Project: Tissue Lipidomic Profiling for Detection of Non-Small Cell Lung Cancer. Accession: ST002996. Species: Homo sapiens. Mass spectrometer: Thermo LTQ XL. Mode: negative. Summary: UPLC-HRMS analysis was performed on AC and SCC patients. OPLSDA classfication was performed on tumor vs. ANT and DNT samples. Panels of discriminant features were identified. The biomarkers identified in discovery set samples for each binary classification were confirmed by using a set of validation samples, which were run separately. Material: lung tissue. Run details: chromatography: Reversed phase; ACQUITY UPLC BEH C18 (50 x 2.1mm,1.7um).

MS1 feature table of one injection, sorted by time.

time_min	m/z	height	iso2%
8.06	143.070	7.4e4	-
8.06	778.501	5.6e4	-
8.06	211.025	5.1e4	-
8.06	140.034	5.0e4	-
8.06	176.961	4.9e4	-
8.08	928.593	7.4e4	-
8.08	236.028	7.2e4	-
8.08	225.078	6.8e4	-
8.08	271.103	6.2e4	-
8.08	271.074	4.7e4	-
8.10	275.040	9.9e4	-
8.10	180.972	7.7e4	-
8.10	919.612	5.8e4	-
8.10	648.915	5.2e4	-
8.10	754.540	4.7e4	-
8.10	204.030	4.6e4	-
8.11	239.028	3.0e5	-
8.11	187.041	8.6e4	-
8.11	145.003	6.6e4	-
8.11	118.991	5.6e4	-
8.11	210.883	4.7e4	-
8.13	187.050	6.4e4	-
8.13	208.026	5.9e4	-
8.13	701.533	5.9e4	-
8.15	164.034	6.1e4	-
8.15	250.073	5.5e4	-
8.15	141.045	4.8e4	-
8.15	234.042	4.8e4	-
8.15	826.598	4.4e4	-
8.15	216.041	4.3e4	-
8.17	114.988	5.8e4	-
8.17	224.046	4.7e4	-
8.19	204.956	8.5e4	-
8.19	301.166	4.3e4	-
8.21	853.645	2.4e5	-
8.21	297.069	7.0e4	-
8.21	158.977	5.6e4	-
8.21	303.233	4.8e4	-
8.21	218.051	4.6e4	-
8.23	227.057	5.5e4	-
8.25	248.029	7.0e4	-
8.25	123.055	6.6e4	-
8.25	112.998	4.4e4	-
8.25	253.044	4.4e4	-
8.25	125.034	4.3e4	-
8.27	301.085	1.1e5	-
8.27	201.077	6.1e4	-
8.27	222.078	5.5e4	-
8.27	149.023	5.0e4	-
8.27	300.089	4.8e4	-
8.27	874.618	4.7e4	-
8.27	103.039	4.3e4	-
8.29	581.527	4.1e5	-
8.29	296.068	3.0e5	-
8.29	266.088	1.4e5	-
8.29	821.566	1.2e5	-
8.29	195.024	6.8e4	-
8.29	389.119	5.9e4	-
8.29	191.057	5.5e4	-
8.29	210.883	5.2e4	-
8.29	199.025	4.5e4	-
8.31	649.514	5.1e5	-
8.31	857.607	3.9e5	-
8.31	113.987	2.3e5	-
8.31	278.039	8.1e4	-
8.31	262.044	6.1e4	-
8.31	197.082	5.6e4	-
8.31	297.243	5.4e4	-
8.33	898.578	2.7e5	16
8.33	907.613	4.8e4	-
8.33	210.067	4.6e4	-
8.33	177.018	4.6e4	-
8.33	373.142	4.4e4	-
8.36	143.024	1.5e5	-
8.36	820.563	1.2e5	-
8.36	115.919	8.5e4	-
8.36	847.584	7.6e4	-
8.36	598.517	6.0e4	-
8.36	214.062	4.3e4	-
8.38	248.960	3.1e5	-
8.38	690.509	2.6e5	-
8.38	198.078	7.3e4	-
8.38	822.566	6.6e4	-
8.38	1012.672	5.1e4	-
8.38	164.064	4.4e4	-
8.38	295.083	4.4e4	-
8.40	121.028	3.2e5	-
8.40	770.571	1.5e5	-
8.40	177.040	5.0e4	-
8.42	918.608	1.2e5	-
8.42	342.129	5.9e4	-
8.42	180.030	4.4e4	-
8.44	762.542	1.1e5	-
8.44	131.070	4.6e4	-
8.44	176.961	4.6e4	-
8.44	275.069	4.4e4	-
8.46	792.580	3.7e5	-
8.46	225.012	3.7e5	-
8.46	772.596	9.0e4	-
8.46	237.078	6.3e4	-
